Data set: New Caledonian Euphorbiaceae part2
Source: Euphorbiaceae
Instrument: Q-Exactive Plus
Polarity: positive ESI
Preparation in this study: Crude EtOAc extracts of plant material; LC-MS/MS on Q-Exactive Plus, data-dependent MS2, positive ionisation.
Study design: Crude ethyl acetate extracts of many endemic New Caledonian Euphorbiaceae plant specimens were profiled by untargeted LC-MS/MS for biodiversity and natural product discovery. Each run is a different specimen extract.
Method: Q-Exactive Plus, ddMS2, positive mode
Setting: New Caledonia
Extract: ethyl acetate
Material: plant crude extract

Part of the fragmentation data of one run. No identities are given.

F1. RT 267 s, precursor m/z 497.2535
mz: [347.1850,137.0597,201.1271,171.1168,329.1754,391.2259,199.1117,348.1884,165.0912,177.0547,151.0752,185.0955,241.1585,213.1269,173.0957,179.1063,203.1074,177.0913,211.1118,163.0751,231.1013,241.1216]
intensity: [100.0,39.8,28.6,14.9,12.3,11.9,11.7,10.5,8.8,8.4,8.1,7.8,7.2,7.1,6.1,5.7,5.5,5.3,5.3,5.0,4.9,4.8]

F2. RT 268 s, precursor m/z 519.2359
mz: [519.2348,369.1674,501.2240,223.0596,351.1562,147.0804,223.1100,373.1777,370.1715,297.1857,279.1729,459.2114,323.1621,208.0374,255.1741,183.1169,369.2136,473.2337,213.1263,177.0555,309.1454,211.1124]
intensity: [100.0,62.3,31.8,24.5,23.1,16.6,13.6,11.2,8.3,4.1,3.7,3.7,3.2,3.0,2.9,2.8,2.8,2.8,2.7,2.7,2.7,2.4]

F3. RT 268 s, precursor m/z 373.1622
mz: [343.0807,64.0225,285.0060,327.0860,358.1047,311.0907,287.0001,239.1428,344.0857,286.0083,299.0561,294.9565,221.1321,325.0710,283.0963,211.1478,137.0597,273.0401,207.1179,225.1273,81.0704,209.1311]
intensity: [100.0,34.7,24.2,19.0,17.8,13.7,13.3,12.7,10.3,10.3,9.3,8.1,5.9,5.4,4.3,4.3,4.3,4.2,4.0,3.9,3.8,3.8]

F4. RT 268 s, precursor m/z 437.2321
mz: [225.1271,199.1116,137.0597,171.1169,197.1322,335.1647,207.1166,151.0748,287.1642,317.1524,183.0800,331.1690,181.1005,349.1791,265.1212,391.2254,321.1845,226.1320,185.0958,437.2337,177.0914,197.0954]
intensity: [100.0,65.1,57.1,42.0,35.4,23.6,22.3,22.1,21.5,20.3,19.7,19.0,18.4,15.3,14.3,13.9,13.9,11.8,11.1,11.1,10.7,10.3]

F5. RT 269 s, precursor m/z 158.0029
mz: [106.9922,125.0026,97.0079,115.9642,78.9975,128.9508,55.9351,117.9596,74.9381,135.9453,102.0916,146.9611,131.0855,133.9747,76.9336]
intensity: [100.0,96.4,30.0,23.6,19.7,15.2,12.9,9.4,9.0,8.6,5.1,4.1,3.9,3.7,3.1]

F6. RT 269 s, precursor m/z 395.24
mz: [98.0967,311.1168,182.1541,195.0991,395.2415,335.2175,65.0762,223.1309,365.0618,312.1202,57.0705]
intensity: [100.0,49.1,14.2,10.7,10.1,7.0,5.8,5.1,3.9,3.7,3.4]

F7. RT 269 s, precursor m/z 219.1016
mz: [159.0804,157.0648,173.0960,201.0908,145.0647,160.0837,183.0802,159.1157]
intensity: [100.0,16.4,14.3,10.3,10.1,6.7,4.7,3.1]

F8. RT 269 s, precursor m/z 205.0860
mz: [159.0804,145.0647,187.0752,131.0855,160.0837,146.0680,144.0568]
intensity: [100.0,93.4,34.9,10.1,5.6,4.7,3.9]

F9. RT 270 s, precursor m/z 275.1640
mz: [173.0961,121.0649,159.0803,161.0961,215.1068,147.0803,69.0705,187.1115,215.1420,175.1119,201.0903,101.0600,145.0651,83.0859,55.0549,171.0804,133.0647,187.0750,197.0957,135.0804,81.0703,95.0857]
intensity: [100.0,94.1,89.4,77.7,51.0,49.7,40.0,38.7,37.8,37.7,33.2,28.0,28.0,26.0,25.3,22.9,22.3,19.8,16.8,15.9,15.2,15.2]

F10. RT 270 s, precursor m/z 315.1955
mz: [315.1949,147.0806,187.1117,201.1277,161.0959,215.1435,95.0859,119.0858,199.1117,171.1167,60.0451,159.0805,173.1319,197.1325,173.0956,175.1123,213.1270,145.1011,143.0857,137.0964,157.1011,159.1173]
intensity: [100.0,21.7,20.9,16.4,16.1,15.3,13.9,13.7,13.7,13.1,12.3,11.6,11.5,11.5,11.4,11.2,11.1,10.7,10.7,10.5,10.5,10.1]

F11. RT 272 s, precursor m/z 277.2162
mz: [93.0703,121.1013,107.0858,135.1167,81.0704,95.0859,79.0547,67.0548,149.1325,277.2159,109.1014,133.1012,69.0704,119.0856,147.1166,91.0546,105.0701,151.1121,55.0549,235.1702,83.0860,259.2060]
intensity: [100.0,83.2,77.2,58.7,58.4,57.4,56.8,42.1,41.2,39.5,33.8,31.8,31.5,30.5,29.4,23.4,19.5,19.3,19.2,18.8,17.9,17.9]

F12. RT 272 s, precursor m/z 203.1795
mz: [203.1792,147.1167,95.0858,109.1014,107.0857,105.0701,81.0703,133.1011,119.0856,161.1322,93.0703,121.1012,123.1169,84.9601,175.1481,69.0704,148.1199,67.0548,135.1167,91.0545,57.0706]
intensity: [100.0,84.1,58.5,40.3,40.2,33.7,31.1,27.7,26.6,22.3,14.3,14.2,12.5,8.4,7.8,6.2,6.1,5.5,4.5,4.2,2.7]

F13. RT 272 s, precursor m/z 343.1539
mz: [57.0342,240.2318,163.0752,137.0596,148.0516,131.0490,175.0389,204.0775,243.1018,287.1267,271.0951,151.0756,313.1073,193.0870,103.0548]
intensity: [100.0,22.1,19.5,15.8,10.3,9.0,7.4,5.3,3.9,3.9,3.8,3.4,3.3,3.2,3.0]

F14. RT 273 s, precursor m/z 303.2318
mz: [133.1012,175.0751,95.0859,147.0805,109.1015,285.2206,267.2099,147.1169,135.1170,121.1014,107.0859,173.0598,81.0704,119.0856,93.0703,173.1323,243.2111,149.1324,159.1168,161.1324,187.0752,273.1486]
intensity: [100.0,83.9,83.1,81.0,75.0,74.6,67.1,63.1,62.7,58.7,58.1,53.3,51.7,51.6,47.4,47.4,47.2,44.6,39.2,39.1,39.0,38.2]

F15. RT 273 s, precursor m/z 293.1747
mz: [83.0132,153.1273,141.0546,123.0806,125.0962,95.0859,151.1118,135.1168,153.0909,113.0599,151.0751,107.0859,163.1117,67.0548,191.1427,85.0289,95.0496,111.0805,57.0342,275.1639,233.1535,97.1014]
intensity: [100.0,54.8,44.9,44.5,40.1,36.7,19.4,11.0,9.6,9.6,8.6,6.7,6.5,5.8,5.7,5.2,4.9,4.4,4.1,4.0,4.0,3.6]

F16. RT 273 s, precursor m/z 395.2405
mz: [98.0968,311.1168,182.1537,395.2416,195.0992,335.2190,312.1201]
intensity: [100.0,52.1,15.7,13.3,8.7,8.6,5.8]

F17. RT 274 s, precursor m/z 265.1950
mz: [195.1167,265.1949,223.1479,181.1010,157.1011,209.1323,171.1167,183.1168,222.1399,196.1203,169.1011,95.0859,131.0855,236.1556,109.1013,55.0549,237.1629,83.0860,250.1720,145.1013,69.0705,180.0927]
intensity: [100.0,51.3,32.1,26.3,25.7,21.9,13.1,8.8,8.8,8.0,8.0,7.1,7.0,5.5,5.0,4.8,4.3,4.1,4.1,3.9,3.8,3.8]

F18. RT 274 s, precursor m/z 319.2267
mz: [255.2105,301.2159,147.0806,185.1323,121.1010,187.1479,173.0959,273.2212,270.0405,213.1275,215.1430,133.1012,173.1316,283.2039,199.1482,159.1164,171.1172,213.1640,197.1326,195.1170,145.1012,161.0959]
intensity: [100.0,87.5,69.1,62.8,61.3,56.5,54.6,53.2,47.8,45.5,44.6,43.4,40.7,40.6,39.9,38.8,36.1,33.5,32.5,32.5,31.7,31.5]

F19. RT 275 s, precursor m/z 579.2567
mz: [369.1669,351.1564,233.0782,579.2559,223.1090,370.1706,323.1614,309.1469,218.0555,352.1603,561.2435]
intensity: [100.0,44.9,19.0,16.4,15.1,8.1,6.4,6.3,6.0,4.5,4.0]

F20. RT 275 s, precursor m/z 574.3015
mz: [231.1019,197.0805,199.1120,225.1269,347.1837,211.1121,185.0960,241.1589,187.1119,171.1167,257.1177,191.0700,211.0948,171.0809,197.1334,201.1274,200.1169,301.1796,462.2765,259.1324,241.1219,409.2018]
intensity: [100.0,62.1,61.0,43.5,34.7,34.0,31.4,23.9,15.6,10.0,10.0,9.9,9.0,8.8,7.9,6.7,6.4,5.1,5.1,5.0,4.7,4.3]

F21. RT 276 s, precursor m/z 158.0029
mz: [125.0027,106.9923,97.0080,115.9643,78.9976,128.9509,55.9351,117.9597,74.9381,135.9454,146.9613,102.0917,133.9747,76.9335]
intensity: [100.0,99.7,30.8,21.2,20.1,12.8,10.9,9.1,7.9,5.9,3.8,3.7,3.3,3.1]

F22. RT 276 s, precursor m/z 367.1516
mz: [186.0651,187.0688,171.0417,367.1499,310.0776,67.0548,81.0703]
intensity: [100.0,22.2,10.5,7.9,5.6,4.1,4.0]

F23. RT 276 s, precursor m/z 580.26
mz: [369.1667,351.1562,370.1693,233.0784,223.1092,352.1594,218.0547,323.1604,65.9672,580.2584,309.1453]
intensity: [100.0,44.2,35.1,25.7,19.8,13.5,7.7,4.3,4.0,4.0,3.7]

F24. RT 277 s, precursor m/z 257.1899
mz: [173.0960,161.0960,187.1117,121.0650,147.0804,201.1273,159.0804,175.1116,69.0705,257.1898,97.1015,83.0860,55.0549,215.1429,57.0706,149.0960,135.0805,174.0994,123.1170,162.0994,111.1172,188.1150]
intensity: [100.0,54.5,45.8,33.3,31.6,30.8,29.6,22.0,20.7,18.4,16.7,13.5,10.4,8.1,7.1,6.0,5.8,5.7,4.3,4.0,3.3,3.1]

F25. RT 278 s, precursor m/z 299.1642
mz: [173.0961,213.1273,299.1640,187.1118,211.1114,147.0805,243.1742,201.1272,191.0337,225.1275,199.1119,185.0961,111.0805,197.0959,145.1010,227.1431]
intensity: [100.0,24.5,23.8,23.0,21.3,19.3,17.2,16.0,15.3,13.3,10.4,7.6,6.7,6.1,6.1,4.9]

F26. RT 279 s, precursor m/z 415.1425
mz: [165.0908,209.0441,178.0987,163.0749,133.0648,341.0816,392.1277,359.0938,331.0981,374.1173,105.0702,241.1580,147.0806]
intensity: [100.0,86.9,52.8,18.2,17.6,16.8,10.9,9.6,7.3,5.7,3.2,3.2,3.1]

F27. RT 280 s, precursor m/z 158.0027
mz: [125.0025,106.9921,97.0079,115.9642,78.9975,128.9507,55.9351,117.9595,74.9380,135.9452,76.9335,102.0917,146.9612,133.9745]
intensity: [100.0,93.8,28.8,23.1,17.5,12.4,9.7,9.2,8.7,6.1,4.0,3.5,3.4,3.2]

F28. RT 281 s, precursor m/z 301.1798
mz: [301.1796,149.0596,199.1115,175.1116,161.0959,189.0908,97.0652,215.1066,109.1013,227.1432,213.1274,133.1012,177.0547,241.1579,121.1016,119.0858,283.1688,83.0496,147.0803,151.1117,149.0958,241.1224]
intensity: [100.0,11.7,9.3,7.2,5.0,3.4,3.3,3.2,3.2,3.1,2.3,2.1,2.1,1.9,1.8,1.7,1.6,1.6,1.6,1.6,1.6,1.6]

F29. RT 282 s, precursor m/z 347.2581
mz: [121.1011,95.0858,107.0858,135.1169,81.0702,109.1015,93.0701,119.0856,161.1327,269.2256,133.1015,173.1324,147.1163,159.1165,213.1627,149.1324,145.1007,105.0700,123.1169,199.1482,69.0704,67.0547]
intensity: [100.0,89.6,87.9,62.3,59.7,51.0,50.8,48.9,46.6,39.0,38.0,32.4,32.3,31.9,30.7,30.7,28.9,25.9,23.6,21.5,21.0,20.2]

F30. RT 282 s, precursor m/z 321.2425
mz: [151.1116,321.2419,123.1169,137.0960,109.1015,81.0703,152.1147,107.0855]
intensity: [100.0,83.3,23.9,7.3,5.4,5.2,3.6,3.1]

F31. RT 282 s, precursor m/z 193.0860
mz: [105.0701,133.0647,165.0908,150.0674,193.0858,137.0596,79.0547,135.0804,103.0546,118.0413,161.0594,179.0702,91.0547,135.0438,107.9603,178.0625,148.0518,120.0570,107.0494,122.0728,151.0745,131.0489]
intensity: [100.0,79.9,67.0,32.5,32.3,26.1,14.9,14.3,13.8,10.3,10.1,9.3,9.1,8.3,7.0,6.8,6.2,4.8,4.6,4.6,4.5,4.3]

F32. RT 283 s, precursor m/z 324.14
mz: [277.0854,310.1191,293.1166,261.0906,278.0910,275.1061,309.1125,249.0908,233.0953,202.0986,294.1241,291.1005,265.1220,295.0960,247.1116,281.1166,201.0908,65.9233]
intensity: [100.0,62.5,21.6,20.7,16.1,14.2,13.4,11.3,8.5,8.1,6.7,6.5,6.4,6.4,6.1,5.8,3.3,3.1]

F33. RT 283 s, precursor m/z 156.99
mz: [115.9642,125.0025,106.9922,74.9380,97.0079,133.9745,78.9975,92.9484]
intensity: [100.0,61.3,51.9,32.8,19.5,17.1,10.6,9.6]

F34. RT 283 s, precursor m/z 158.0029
mz: [125.0025,106.9922,97.0079,115.9642,78.9975,128.9507,55.9351,117.9596,74.9380,135.9453,133.9745,102.0916,146.9612,76.9334]
intensity: [100.0,87.7,30.2,24.2,16.6,11.6,9.4,9.4,9.1,5.9,4.1,3.7,3.5,3.3]

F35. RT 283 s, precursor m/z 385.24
mz: [385.2343,370.1406,278.0935,293.1171,261.0909,321.1101,310.1194,338.1150,265.1222,279.1003,233.0967,371.1423,81.0703,114.0915,263.1050,95.0859,262.0973,289.0854,315.2479,307.0955,306.0883,291.1014]
intensity: [100.0,65.9,59.5,30.2,27.3,19.3,11.7,10.9,9.4,5.3,5.1,4.6,3.5,3.2,3.2,3.1,3.0,2.9,2.8,2.8,2.7,2.7]

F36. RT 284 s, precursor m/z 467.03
mz: [63.9471,392.9899,335.0310,385.0089,467.0273,357.0132,393.9922,361.9691,312.3036,121.1017,206.2245,232.8378,191.2024]
intensity: [100.0,85.4,28.9,13.3,13.1,11.7,10.0,7.5,6.1,6.0,5.8,5.4,4.9]

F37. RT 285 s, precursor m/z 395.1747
mz: [98.0967,311.1166,182.1539,216.0751,312.1190]
intensity: [100.0,52.0,16.1,6.3,4.0]

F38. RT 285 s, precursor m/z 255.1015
mz: [213.0909,185.0960,199.1116,227.1068,237.0908,255.1015,209.0959,183.0806,195.0804,171.0803,184.0878,181.1011,167.0855,72.0812,214.0941,97.0286,212.0831,171.1171,157.1015]
intensity: [100.0,47.8,40.3,29.1,26.4,25.9,20.9,17.3,16.1,11.4,9.2,7.3,6.1,5.8,5.5,5.4,5.3,5.2,4.8]

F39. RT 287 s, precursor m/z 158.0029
mz: [125.0025,106.9922,97.0079,115.9642,78.9975,128.9507,55.9351,74.9380,117.9596,135.9452,133.9746,102.0916,76.9335]
intensity: [100.0,95.3,32.1,25.9,19.1,11.9,10.4,9.5,9.3,5.9,4.3,3.8,3.4]

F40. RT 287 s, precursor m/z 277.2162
mz: [277.2160,151.1116,123.1169,259.2049,93.0702,95.0857,137.0960,81.0704,121.1014,107.0859,109.1012,203.1426,69.0705,241.1956,121.0649,79.0547,105.0701,135.1171,163.1119,189.1272,119.0856,147.1167]
intensity: [100.0,86.0,28.6,14.0,9.1,8.8,8.5,8.4,7.2,6.8,5.6,5.3,5.2,5.0,4.7,4.3,4.2,4.2,4.2,4.0,3.9,3.7]

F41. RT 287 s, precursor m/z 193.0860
mz: [105.0701,133.0647,165.0908,150.0674,193.0857,137.0596,79.0547,161.0595,103.0544,135.0804,118.0413,91.0545,178.0621,148.0518,107.0494,179.0700,135.0439,115.0542,55.0185,119.0496,122.0726,151.0756]
intensity: [100.0,83.8,65.8,30.6,27.9,26.4,14.4,13.8,11.3,10.8,8.6,7.3,6.3,6.0,5.7,5.3,4.9,4.9,4.9,4.4,4.1,3.8]

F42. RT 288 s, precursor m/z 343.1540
mz: [107.0494,163.0753,151.0752,164.0831,151.0389,191.1066,180.0780,147.0439,240.2321,135.0804,187.0751,159.0805,256.0681,179.0704,149.0594,137.0598,162.0676,131.0856,133.0648,145.0762,91.0546,119.0493]
intensity: [100.0,96.1,37.0,31.7,31.6,24.9,23.2,20.2,19.4,10.8,10.2,9.3,8.4,6.6,6.5,5.4,5.3,4.5,4.2,4.1,4.1,4.1]

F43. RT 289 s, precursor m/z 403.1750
mz: [193.0858,181.0493,165.0909,105.0702,133.0647,137.0600,194.0913,150.0674,181.0857,210.0881]
intensity: [100.0,22.0,21.8,16.3,16.2,7.8,7.6,6.3,5.2,3.4]

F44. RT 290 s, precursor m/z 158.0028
mz: [125.0026,106.9922,97.0080,115.9643,78.9975,128.9508,117.9597,74.9381,55.9351,135.9453,133.9746,76.9334,102.0917,146.9612]
intensity: [100.0,99.4,31.1,28.3,19.4,12.3,11.5,10.8,10.2,5.8,4.8,4.3,3.8,3.3]

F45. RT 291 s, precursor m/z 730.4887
mz: [60.0451,280.2633,316.2841,298.2734,64.9672,95.0860,119.0857,81.0704,69.0705,262.2529,109.1014]
intensity: [100.0,23.4,21.5,17.2,5.7,5.3,4.7,4.6,3.7,3.7,3.6]

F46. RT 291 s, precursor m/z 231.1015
mz: [171.0804,185.0960,189.0910,170.0726,231.1015,172.0844,157.1012,213.0909,186.0998,167.0854,143.0857,142.0776]
intensity: [100.0,84.7,28.4,18.7,12.4,8.2,7.8,6.7,6.6,4.9,3.3,3.2]

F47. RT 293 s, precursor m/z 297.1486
mz: [297.1483,95.0859,203.0703,279.1379,269.1534,177.0545,93.0702,215.0703,81.0704,213.0908,241.0858,147.0805,251.1423,67.0549,107.0858,199.0750,237.0905,119.0854,121.1013,175.0753,175.0387,109.1015]
intensity: [100.0,63.6,51.9,27.4,25.7,24.7,23.6,23.1,19.6,13.2,11.7,11.4,10.1,9.8,9.4,9.1,8.2,8.2,7.8,7.7,7.5,6.9]

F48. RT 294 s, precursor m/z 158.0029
mz: [125.0026,106.9922,97.0079,115.9642,78.9975,117.9596,74.9381,128.9507,55.9351,135.9452,133.9746,102.0917,76.9335,146.9612,92.9484]
intensity: [100.0,98.7,31.0,26.7,19.2,11.0,10.6,10.1,9.0,5.2,4.9,4.3,3.5,3.4,3.0]

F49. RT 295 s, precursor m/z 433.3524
mz: [95.0858,81.0704,121.1014,67.0549,63.9687,69.0706,57.0705,107.0859,109.1013,93.0704,135.1168,71.0861,361.3098,85.1017,63.9726,79.0547,83.0860,105.0701,97.1014,123.1172,149.1324,139.1114]
intensity: [100.0,83.4,67.9,58.4,48.9,47.7,46.3,45.4,44.0,43.0,39.7,35.4,34.6,33.2,30.4,30.1,26.8,25.2,24.0,20.9,20.0,11.7]

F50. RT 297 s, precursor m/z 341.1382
mz: [285.0756,257.0810,253.1223,313.1447,242.0561,125.0597,241.0860,281.1167,282.1252,229.0860,249.0901,285.1473,270.0519,255.1013,263.1066,137.0596,197.0598,257.1165,221.0961,341.1373,225.0909,228.1141]
intensity: [100.0,41.2,22.8,22.7,22.1,18.6,18.5,18.1,15.3,15.1,14.9,13.2,12.6,12.5,12.1,11.9,11.8,11.7,11.6,11.4,11.2,11.1]

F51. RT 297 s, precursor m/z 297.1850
mz: [173.0961,185.0961,199.1117,187.1117,213.1272,97.0652,297.1845,211.1118,69.0705,95.0859,279.1739,237.1275,227.1064,81.0704,171.0805,111.0807,197.0958,125.0961,147.0804,239.1430,223.1118,67.0549]
intensity: [100.0,59.7,57.3,40.5,27.7,23.8,19.0,18.2,17.7,15.1,14.6,13.4,12.2,12.1,11.3,11.0,10.8,10.1,9.7,9.1,9.0,8.7]

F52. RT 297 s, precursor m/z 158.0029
mz: [125.0026,106.9922,97.0080,115.9643,78.9976,117.9597,74.9381,128.9508,55.9351,133.9747,135.9453,76.9335,102.0917,146.9614,92.9484]
intensity: [100.0,96.1,32.4,31.5,18.0,12.7,11.6,9.9,9.7,5.2,5.0,4.7,4.5,3.4,3.2]

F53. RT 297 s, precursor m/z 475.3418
mz: [107.0858,95.0859,119.0858,121.1012,133.1013,163.1480,159.1169,93.0701,145.1013,147.1170,157.1013,109.1015,171.1166,173.1328,81.0704,135.1167,187.1478,161.1324,149.1321,105.0702,183.1171,175.1480]
intensity: [100.0,75.4,72.4,63.7,60.1,59.5,59.3,57.3,49.9,49.6,48.8,46.0,45.6,42.3,41.2,40.5,38.9,38.2,38.1,37.0,35.1,34.3]

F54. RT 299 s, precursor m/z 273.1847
mz: [187.1116,185.0960,161.0960,147.0804,255.1740,173.0960,199.1117,83.0860,121.0649,215.1426,55.0550,175.1116,189.1272,201.1273,159.0804,171.0802,213.1272,85.0653,95.0859,273.1854,189.0913,99.0807]
intensity: [100.0,48.8,40.9,34.2,25.2,22.6,22.0,20.1,14.5,13.8,13.6,12.8,12.8,11.6,11.5,10.9,9.2,9.0,7.5,7.0,6.7,6.7]

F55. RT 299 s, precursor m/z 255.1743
mz: [185.0960,255.1741,199.1117,147.0804,213.1272,161.0960,95.0859,171.0804,173.0960,109.1014,226.1349,159.0804,121.0650,227.1426,135.0804,83.0860,187.1116,55.0550,69.0704,200.1157,212.1196,81.0704]
intensity: [100.0,74.8,73.8,45.6,44.3,38.6,32.1,30.1,24.2,21.4,20.7,19.0,15.4,12.4,8.8,8.5,8.3,7.8,7.6,7.3,7.0,6.8]

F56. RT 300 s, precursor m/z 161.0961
mz: [161.0961,133.1013,105.0702,146.0726,119.9573,119.0857,121.0648,133.0650,91.0547,78.9311,143.0853,114.9563,138.0343,137.9681,111.9687,81.0703,93.0705]
intensity: [100.0,10.9,10.7,5.6,4.2,3.1,2.4,1.7,1.3,1.2,1.2,0.8,0.7,0.7,0.7,0.6,0.6]

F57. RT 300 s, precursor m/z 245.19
mz: [147.0804,161.0960,175.1116,189.1274,245.1897,57.0706,121.0649,148.0837,162.0990,176.1145]
intensity: [100.0,90.7,67.3,16.2,11.6,9.3,8.9,4.6,3.8,3.3]

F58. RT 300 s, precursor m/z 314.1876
mz: [241.1585,199.1116,185.0960,214.1349,213.1272,242.1630,227.1423,268.2634,227.1070,147.0804,200.1161,281.1534,314.1837,171.0805,187.1116,253.1581,160.0882,211.1109,173.0961,225.1270,197.0957,212.1190]
intensity: [100.0,62.5,17.6,17.4,15.5,10.5,7.6,6.6,6.5,6.2,5.1,4.8,4.8,4.5,4.4,4.4,4.3,3.9,3.9,3.8,3.7,3.5]

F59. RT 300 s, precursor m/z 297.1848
mz: [213.1273,147.0804,297.1844,173.0961,211.1117,199.1118,279.1743,225.1273,185.0961,111.0807,69.0705,237.1270,161.0960,253.1589,149.0961,197.0962,187.1119,250.1354,95.0859,189.0908,264.1509,239.1429]
intensity: [100.0,93.9,60.4,59.8,59.5,51.7,48.7,37.2,36.0,34.8,34.1,27.7,26.0,25.3,23.6,22.5,20.7,20.7,20.4,19.6,19.3,18.9]

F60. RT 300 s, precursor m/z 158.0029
mz: [125.0027,106.9923,115.9643,97.0080,78.9976,74.9381,117.9598,128.9509,55.9351,133.9747,102.0917,135.9454,76.9335,92.9485]
intensity: [100.0,89.6,30.7,30.5,18.2,12.5,12.4,8.7,7.2,5.5,5.1,4.9,4.6,4.0]

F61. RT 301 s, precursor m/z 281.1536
mz: [211.1116,281.1534,266.1299,248.1194,263.1429,223.1116,238.1348,183.1168,253.1587,237.1273,239.1427,212.1151,235.1479,220.1245,224.1176,225.1274,197.0964]
intensity: [100.0,41.2,30.5,28.2,27.2,21.0,11.5,9.9,8.8,8.6,8.3,6.7,5.6,4.5,3.9,3.9,3.2]

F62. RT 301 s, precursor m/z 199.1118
mz: [199.1118,184.0884,171.1168,156.0935,143.0856,181.1013,171.0806,155.0856,185.0920,157.1014,166.0777,158.0726,169.0643,183.0801]
intensity: [100.0,80.3,24.7,20.9,12.1,11.9,8.2,7.1,6.1,5.6,5.0,4.0,3.0,2.5]

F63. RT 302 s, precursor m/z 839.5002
mz: [839.4998,518.2951,811.5034,632.3725,645.3940,601.3310,573.3338,712.4371,812.5084,627.3879,519.2986,395.2291,633.3779,296.1586,309.1914,544.3086,472.2900,713.4333,741.4247,585.3378]
intensity: [100.0,45.0,24.5,19.2,12.7,12.6,10.5,8.9,6.6,6.1,4.8,3.6,3.4,2.1,2.0,1.8,1.5,1.5,1.4,1.4]
